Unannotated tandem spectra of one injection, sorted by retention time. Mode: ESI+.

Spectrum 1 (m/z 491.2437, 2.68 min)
productMz = [110.0713,297.1577,289.1553,203.1015,468.2679,335.1447,209.1033,204.1056,155.0792,363.1472,127.0887,147.1134,197.1038,439.2473,116.0908,245.1192,226.1177,104.0533,380.1664,306.1184,298.1665,157.0583]
intensity = [100,97,93,87,83,81,79,69,68,68,67,67,65,61,60,60,59,58,57,56,54,54]

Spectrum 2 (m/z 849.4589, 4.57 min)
productMz = [347.1969,653.3713,849.4492,487.2574,373.1915,574.2822,279.1339,475.3098,143.1191,200.1350,819.9642,280.0886,365.1671,475.2554,832.4544,418.6736,379.8938,503.7851,227.1065,746.0445,755.4233,306.1827]
intensity = [100,99,99,95,77,75,73,73,70,69,68,67,67,67,67,66,65,64,63,63,63,62]

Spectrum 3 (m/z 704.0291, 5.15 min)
productMz = [229.1550,246.0908,202.0868,349.1441,219.1507,302.1492,510.2741,120.0896,104.0554,203.0873,637.6811,448.2155,143.0890,183.1519,218.0939,514.2614,458.2410,147.1141,522.7939,116.0737,182.8481,300.1934]
intensity = [100,29,28,25,25,23,21,20,19,18,18,17,17,17,17,17,16,16,16,15,15,15]

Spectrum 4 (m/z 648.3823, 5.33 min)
productMz = [229.1555,230.1611,217.1394,437.1878,86.0973,315.1657,467.2670,510.2605,202.0793,470.2663,613.3505,428.2473,595.3531,547.9363,220.0561,571.3521,477.7652,580.4601,215.1329,316.0802,353.2601,363.2265]
intensity = [100,25,16,15,14,13,11,10,10,10,9,9,9,8,8,8,7,7,7,7,7,7]

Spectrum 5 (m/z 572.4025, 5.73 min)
productMz = [129.1036,572.4005,305.1820,465.3353,211.2090,437.1877,110.0720,484.3534,84.0799,130.0973,383.7311,84.0351,212.1491,171.1342,215.1039,181.0996,229.1421,177.0881,328.1889,235.0259,425.2888,78.0413]
intensity = [100,48,38,31,28,24,23,23,22,22,18,18,17,16,16,15,15,15,15,15,15,14]

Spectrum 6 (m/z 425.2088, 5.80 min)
productMz = [188.0349,206.0459,351.1304,170.0284,120.0441,352.1359,164.1083,279.0787,370.1540,244.2628,189.0371,369.1407,132.0468,334.1311,195.1023,124.0644,188.0781,182.1230,132.8705,279.0317,110.0730,121.0999]
intensity = [100,56,25,18,15,14,14,14,14,12,12,11,11,10,9,8,8,7,7,7,7,7]

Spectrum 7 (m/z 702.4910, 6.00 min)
productMz = [288.2895,289.2936,86.0978,286.2730,287.2756,129.1045,268.2629,378.0945,339.2875,159.0878,582.6327,298.1526,186.1237,289.1768,437.1846,661.9012,217.2230,502.2735,398.7148,234.2070,275.1537,677.2861]
intensity = [100,26,16,13,11,9,8,8,8,8,7,7,7,7,7,7,7,7,6,6,6,6]

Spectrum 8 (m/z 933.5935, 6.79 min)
productMz = [496.3385,480.3083,454.2930,339.2884,497.3426,313.2737,518.3209,455.2995,476.2747,436.2774,519.3254,481.3074,184.0737,482.3607,462.2972,455.3555,496.4490,453.1286,399.3575,302.1507,477.2897,478.3264]
intensity = [100,43,32,26,21,20,17,16,15,13,10,10,10,9,8,7,7,6,6,5,5,5]

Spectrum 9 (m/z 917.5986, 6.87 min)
productMz = [480.3075,339.2883,438.2982,481.3126,462.2979,463.3035,544.3317,482.3648,340.2955,522.3567,266.2887,285.2935,420.2995,308.3054,440.3110,296.2059,397.2828,432.3396,463.2011,483.3659,545.3319,482.3072]
intensity = [100,67,48,33,27,23,23,21,19,17,14,14,13,13,12,12,11,11,11,11,11,10]

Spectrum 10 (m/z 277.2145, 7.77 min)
productMz = [149.0239,121.0306,91.0588,150.0255,107.0514,201.0481,166.1009,124.0777,259.1890,107.0760,216.1548,212.2043,119.0437,150.0947,162.1056,250.1547,137.0618,187.1143,205.1577,137.0246,131.0869,219.1049]
intensity = [100,52,40,18,15,15,14,14,14,13,13,13,12,12,12,12,11,10,10,10,9,9]

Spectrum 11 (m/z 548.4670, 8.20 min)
productMz = [548.4691,270.2819,184.0765,219.1770,270.3096,220.1771,447.3462,540.4250,313.3759,235.0016,222.0691,138.0691,203.0647,406.2679,508.5884,187.0980,315.1802,192.8184,258.2682,277.2084,501.3209,546.4000]
intensity = [100,90,65,48,39,22,18,17,17,17,17,15,15,15,15,14,14,14,14,14,14,14]

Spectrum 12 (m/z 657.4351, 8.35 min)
productMz = [323.1864,267.1211,415.1735,433.1826,527.3061,149.0659,324.1884,107.0494,471.2410,138.0570,309.1292,184.0778,416.1801,279.1714,84.0826,349.2151,379.2511,268.1248,377.3065,219.1797,472.2748,434.1939]
intensity = [100,93,57,52,35,32,30,27,27,25,24,23,23,22,22,21,20,19,18,18,18,17]

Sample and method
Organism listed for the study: Pseudomonas aeruginosa group
Mass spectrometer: maXis
Health: cystic fibrosis
Material: sputum (uncultured)
Study: WinCF pH Experiments
Accession: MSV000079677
